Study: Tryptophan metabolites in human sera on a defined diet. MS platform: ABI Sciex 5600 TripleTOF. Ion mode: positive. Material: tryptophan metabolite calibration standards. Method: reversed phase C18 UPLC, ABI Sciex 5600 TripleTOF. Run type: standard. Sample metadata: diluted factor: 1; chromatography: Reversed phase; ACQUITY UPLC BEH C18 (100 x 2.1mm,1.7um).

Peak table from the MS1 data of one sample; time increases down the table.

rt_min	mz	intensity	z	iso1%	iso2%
1.11	335.167	2.3e2	-	-	-
1.11	341.139	2.1e2	-	-	-
1.11	145.064	2.1e2	-	-	-
1.11	381.329	1.9e2	-	-	-
1.11	169.212	1.7e2	-	-	-
1.11	179.005	1.6e2	-	-	-
1.11	213.947	1.5e2	-	-	-
1.11	152.083	1.4e2	-	-	-
1.11	85.108	1.2e2	-	-	-
1.11	127.986	1.2e2	-	-	-
1.11	143.097	8.5e1	-	-	-
1.11	186.134	5.7e1	-	-	-
1.19	244.000	1.8e2	-	-	-
1.19	135.940	1.2e2	-	-	-
1.23	130.100	2.0e2	-	-	-
1.23	100.923	1.9e2	-	-	-
1.23	113.117	1.8e2	-	-	-
1.23	135.131	1.7e2	-	-	-
1.23	93.079	1.4e2	-	-	-
1.23	200.096	1.2e2	-	-	-
1.23	165.081	1.1e2	-	-	-
1.23	137.147	1.0e2	-	-	-
1.27	330.885	8.3e1	-	-	-
1.31	384.355	1.5e2	-	-	-
1.31	160.980	1.4e2	-	-	-
1.31	290.893	1.2e2	-	-	-
1.31	215.997	9.9e1	-	-	-
1.42	223.092	9.8e1	-	-	-
1.42	229.243	8.4e1	-	-	-
1.42	175.059	5.9e1	-	-	-
1.42	368.353	5.7e1	-	-	-
1.42	113.143	5.3e1	-	-	-
1.42	137.110	4.8e1	-	-	-
1.46	152.087	1.0e2	-	-	-
1.46	125.072	8.0e1	-	-	-
1.46	165.107	8.0e1	-	-	-
1.46	223.195	6.8e1	-	-	-
1.46	186.133	6.8e1	-	-	-
1.46	130.084	6.4e1	-	-	-
1.46	119.966	4.2e1	-	-	-
